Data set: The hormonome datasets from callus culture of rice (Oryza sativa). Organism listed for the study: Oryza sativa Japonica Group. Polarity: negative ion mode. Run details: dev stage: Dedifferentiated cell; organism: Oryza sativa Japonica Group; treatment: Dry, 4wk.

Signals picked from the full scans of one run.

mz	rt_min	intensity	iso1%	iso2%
209.021	16.78	1.0e3	-	-
214.080	16.80	1.0e3	-	-
214.153	16.83	2.5e3	-	-
214.036	16.83	9.9e2	-	-
214.088	16.86	8.0e2	-	-
208.940	16.88	2.1e3	-	-
209.155	16.90	2.6e4	-	-
214.063	16.91	1.3e3	-	-
209.014	16.93	1.2e3	-	-
209.102	16.95	1.6e3	-	-
214.003	16.95	1.6e3	-	-
214.080	16.99	1.1e3	-	-
331.072	17.02	5.9e3	-	-
331.157	17.03	1.1e4	-	-
333.183	17.04	1.4e4	-	-
333.192	17.09	9.4e4	-	-
331.095	17.10	2.7e3	-	-
333.172	17.21	2.4e4	-	-
331.000	17.22	1.4e4	-	-
331.168	17.22	8.0e3	-	-
333.120	17.22	3.9e3	-	-
333.147	17.25	5.8e3	-	-
331.249	17.26	1.5e5	-	-
333.256	17.28	5.1e3	-	-
333.228	17.30	6.2e3	-	-
331.192	17.30	1.4e4	-	-
333.101	17.31	2.3e3	-	-
333.208	17.36	4.6e4	-	-
333.100	17.43	2.1e3	-	-
331.214	17.44	5.6e5	-	-
333.219	17.45	1.2e4	-	-
333.031	17.45	6.7e3	-	-
333.245	17.47	5.3e4	-	-
333.156	17.47	1.3e4	-	-
331.240	17.49	6.8e6	-	-
331.261	17.52	4.6e4	-	-
333.139	17.52	2.8e4	-	-
333.192	17.56	2.7e5	-	-
331.158	17.56	1.6e4	-	-
331.223	17.59	1.8e4	-	-
